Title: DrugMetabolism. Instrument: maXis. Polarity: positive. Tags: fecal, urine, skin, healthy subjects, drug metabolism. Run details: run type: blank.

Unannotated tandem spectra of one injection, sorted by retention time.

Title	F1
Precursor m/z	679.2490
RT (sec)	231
|m/z (Th)|RelativeIntensity|
|-----|-----|
|365.1368|100|
|337.1047|88|
|366.1433|16|
|338.1037|11|
|365.1808|8|
|513.2363|7|
|625.8824|6|
|498.1270|5|
|610.0814|5|
|458.9035|5|
|623.0775|5|
|318.9317|5|
|351.2045|5|
|294.9796|4|
|578.4950|4|
|594.2513|4|
|124.9805|4|
|339.0496|4|
|613.0289|4|
|616.9700|4|
|638.3549|4|
|261.1192|4|
//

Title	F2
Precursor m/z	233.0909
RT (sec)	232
|m/z (Th)|RelativeIntensity|
|-----|-----|
|218.0727|100|
|200.9854|60|
|210.9808|49|
|141.0482|47|
|198.9736|40|
|179.0045|38|
|191.9200|36|
|207.0545|36|
|197.0115|34|
//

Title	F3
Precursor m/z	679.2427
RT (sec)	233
|m/z (Th)|RelativeIntensity|
|-----|-----|
|365.1367|100|
|337.1079|51|
|366.1396|33|
|338.1045|10|
|648.1838|6|
|363.1988|6|
|182.0411|5|
|321.1747|5|
|655.0490|5|
|594.6891|5|
|607.0386|5|
|136.0085|4|
|427.0485|4|
|339.0847|4|
|363.9681|4|
|335.0074|4|
|367.1360|4|
|496.0999|4|
|374.9304|4|
|563.1313|4|
|631.0613|4|
|644.6108|4|
//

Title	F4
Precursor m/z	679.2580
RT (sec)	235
|m/z (Th)|RelativeIntensity|
|-----|-----|
|365.1385|100|
|366.1404|51|
|337.1043|49|
|338.1109|14|
|315.0958|5|
|655.8915|5|
|294.1066|4|
|506.9523|4|
|453.4789|4|
|525.9856|4|
|643.9266|4|
|399.0663|4|
|541.9107|4|
|558.0843|4|
|573.6014|4|
|581.1476|4|
|517.0604|3|
|633.0123|3|
|281.0153|3|
|311.0557|3|
|497.0898|3|
|550.0325|3|
//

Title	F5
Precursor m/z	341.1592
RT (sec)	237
|m/z (Th)|RelativeIntensity|
|-----|-----|
|163.0731|100|
|339.1099|47|
|269.0077|15|
|245.9933|14|
|273.9216|14|
|339.2890|12|
|95.0834|11|
|238.9977|10|
|164.1046|8|
|212.0978|8|
|303.1156|8|
|335.2116|8|
|168.9956|8|
|287.0751|8|
|286.9442|7|
|283.0234|7|
|304.0052|7|
|262.9273|6|
|180.9969|6|
|300.9861|6|
|121.0234|6|
//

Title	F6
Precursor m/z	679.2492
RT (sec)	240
|m/z (Th)|RelativeIntensity|
|-----|-----|
|365.1366|100|
|337.1051|64|
|366.1426|26|
|338.1102|14|
|283.2711|5|
|478.9988|4|
|367.1437|4|
|645.5139|4|
|596.6610|4|
|586.7502|4|
|590.0770|4|
|511.1318|3|
|676.0345|3|
|587.1047|3|
|252.8823|3|
|363.7841|3|
|364.9819|3|
|366.0907|3|
|450.6602|3|
|642.0676|3|
|316.8419|3|
|339.1152|3|
//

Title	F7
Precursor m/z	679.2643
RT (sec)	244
|m/z (Th)|RelativeIntensity|
|-----|-----|
|365.1376|100|
|337.1024|73|
|366.1400|31|
|338.1101|30|
|367.1483|11|
|284.2200|10|
|544.0195|10|
|597.1481|10|
|529.9333|7|
|414.8453|7|
|673.8513|7|
|203.0543|6|
|456.5195|6|
|479.2626|6|
|239.2346|6|
|400.8800|6|
|378.1005|5|
|572.9601|5|
|225.1233|5|
|337.1382|5|
|534.9056|5|
|557.9935|5|
//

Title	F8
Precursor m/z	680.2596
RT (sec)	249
|m/z (Th)|RelativeIntensity|
|-----|-----|
|365.1343|100|
|337.1048|37|
|366.1404|16|
|367.1346|4|
|243.0930|3|
|407.0573|3|
|339.1174|3|
|363.0770|3|
|409.0534|3|
|229.9918|3|
|334.0115|2|
|470.4027|2|
|570.4772|2|
|639.9282|2|
|115.9561|2|
|255.0167|2|
|351.0379|2|
|162.0455|2|
|164.9218|2|
|369.0422|2|
|593.1712|2|
|624.3054|2|
//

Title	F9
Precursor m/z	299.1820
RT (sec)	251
|m/z (Th)|RelativeIntensity|
|-----|-----|
|299.1840|100|
|283.0380|7|
|123.1125|6|
|225.8957|5|
|272.9079|5|
|238.9996|4|
|255.0838|4|
|133.9703|4|
|235.0733|4|
|233.1971|4|
|261.2218|3|
|281.8865|3|
|297.2399|3|
|198.0492|3|
|276.9293|3|
//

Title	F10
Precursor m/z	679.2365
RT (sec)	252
|m/z (Th)|RelativeIntensity|
|-----|-----|
|365.1366|100|
|337.1040|70|
|366.1471|16|
|366.1138|7|
|321.0901|6|
|277.0876|4|
|337.0311|4|
|196.9311|4|
|385.0487|4|
|336.1758|4|
|223.0862|3|
|367.1510|3|
|477.0221|3|
|480.1242|3|
|622.0350|3|
|663.1413|3|
|338.1250|3|
|519.8722|3|
|266.9470|3|
|328.9761|3|
|468.0923|3|
|470.9728|3|
//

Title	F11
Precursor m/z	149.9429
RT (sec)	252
|m/z (Th)|RelativeIntensity|
|-----|-----|
|105.0281|100|
|131.9256|92|
|126.9955|53|
//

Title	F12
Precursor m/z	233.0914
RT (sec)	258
|m/z (Th)|RelativeIntensity|
|-----|-----|
|165.0024|100|
|184.9921|78|
|199.9654|78|
|160.0219|72|
|138.9211|61|
|204.1095|58|
|150.9343|53|
//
